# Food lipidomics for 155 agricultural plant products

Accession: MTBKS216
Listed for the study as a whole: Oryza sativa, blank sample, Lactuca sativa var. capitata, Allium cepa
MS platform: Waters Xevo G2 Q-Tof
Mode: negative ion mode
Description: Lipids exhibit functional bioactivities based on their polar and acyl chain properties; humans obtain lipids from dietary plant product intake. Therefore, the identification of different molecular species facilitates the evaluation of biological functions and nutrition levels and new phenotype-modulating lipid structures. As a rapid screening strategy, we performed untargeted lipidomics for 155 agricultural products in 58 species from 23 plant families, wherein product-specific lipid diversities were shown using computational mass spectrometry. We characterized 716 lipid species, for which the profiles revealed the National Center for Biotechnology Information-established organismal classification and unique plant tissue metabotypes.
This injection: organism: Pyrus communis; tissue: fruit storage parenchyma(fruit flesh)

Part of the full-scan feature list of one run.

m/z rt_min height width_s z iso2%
115.004 4.85 2.6e2 1 - -
142.883 4.85 4.2e2 4 - -
299.199 4.85 3.4e2 2 - -
940.544 4.85 1.7e2 2 - -
1007.641 4.85 1.7e2 4 - -
672.474 4.85 2.4e2 5 - -
932.579 4.85 1.9e2 3 - -
115.921 4.85 1.5e2 5 - -
1034.658 4.86 3.4e2 2 - -
101.934 4.86 2.1e2 3 - -
182.836 4.86 2.1e2 2 - -
818.598 4.86 4.8e2 2 - -
856.605 4.86 3.0e2 2 - -
1019.678 4.86 1.5e2 5 - -
794.562 4.87 2.1e2 2 - -
221.840 4.87 1.6e2 2 - -
692.442 4.87 3.8e2 3 - -
320.725 4.87 3.3e2 2 - -
819.557 4.87 1.8e2 3 - -
794.533 4.88 1.4e2 2 - -
673.485 4.88 2.1e2 2 - -
1131.644 4.88 1.5e2 2 - -
121.037 4.88 2.4e2 2 - -
1018.675 4.89 4.7e2 2 - -
115.003 4.89 3.6e2 2 - -
106.040 4.89 2.0e2 1 - -
121.042 4.89 1.6e2 2 - -
758.464 4.89 1.3e2 2 - -
322.720 4.90 3.8e2 3 - -
844.614 4.90 1.8e2 2 - -
845.568 4.90 1.1e2 2 - -
815.554 4.90 3.4e2 2 - -
776.608 4.90 2.6e2 1 - -
882.530 4.90 1.6e2 2 - -
144.918 4.91 3.7e2 2 - -
148.050 4.91 3.7e2 2 - -
694.467 4.91 2.2e2 4 - -
698.482 4.91 1.8e2 2 - -
134.894 4.91 1.3e2 2 - -
1007.666 4.91 1.1e2 2 - -
692.439 4.92 3.2e2 1 - -
144.880 4.92 3.1e2 3 - -
159.975 4.92 2.3e2 3 - -
142.881 4.92 3.8e2 4 - -
745.557 4.92 2.9e2 3 - -
219.947 4.93 1.2e2 3 - -
815.569 4.93 4.6e2 2 - -
106.040 4.93 1.7e2 4 - -
144.884 4.94 2.9e2 2 - -
101.935 4.94 2.9e2 3 - -
673.471 4.94 1.6e2 4 - -
820.550 4.94 3.8e2 1 - -
849.585 4.94 2.7e2 2 - -
803.567 4.94 1.9e2 1 - -
219.849 4.95 2.4e2 2 - -
834.616 4.95 3.3e2 3 - -
150.065 4.95 2.2e2 2 - -
107.024 4.95 1.2e2 3 - -
200.863 4.95 2.1e2 3 - -
115.003 4.96 3.2e2 2 - -
802.570 4.96 4.0e2 3 - -
127.050 4.96 1.5e2 4 - -
694.453 4.97 2.9e2 1 - -
805.583 4.98 2.7e2 3 - -
900.610 4.98 1.4e2 2 - -
859.635 4.98 3.8e2 3 - -
101.928 4.98 2.0e2 2 - -
123.059 4.98 1.5e2 4 - -
956.605 4.98 1.5e2 3 - -
822.573 4.99 4.4e2 3 - -
322.716 4.99 3.1e2 2 - -
195.810 4.99 3.0e2 4 - -
914.573 4.99 1.9e2 2 - -
861.632 4.99 1.4e2 2 - -
815.568 4.99 2.2e2 2 - -
299.204 5.00 3.8e2 1 - -
843.662 5.00 2.0e2 2 - -
818.576 5.00 1.4e2 2 - -
696.475 5.00 4.7e2 2 - -
197.808 5.00 2.8e2 3 - -
115.001 5.01 3.0e2 3 - -
318.721 5.01 2.1e2 3 - -
136.053 5.01 2.0e2 2 - -
791.407 5.01 1.9e2 2 - -
767.422 5.01 1.6e2 3 - -
744.542 5.01 1.2e2 2 - -
697.472 5.01 4.4e2 3 - -
670.455 5.01 3.9e2 3 - -
849.589 5.02 3.4e2 3 1 -
1008.508 5.02 1.8e2 1 - -
822.584 5.03 2.0e2 3 - -
320.714 5.03 3.5e2 4 - -
221.844 5.03 2.0e2 2 - -
827.570 5.03 1.9e2 2 - -
926.626 5.03 5.0e2 5 - -
802.561 5.03 3.9e2 2 - -
159.975 5.03 3.2e2 1 - -
822.568 5.03 3.0e2 3 1 -
805.589 5.05 3.6e2 1 - -
142.884 5.05 2.6e2 2 - -
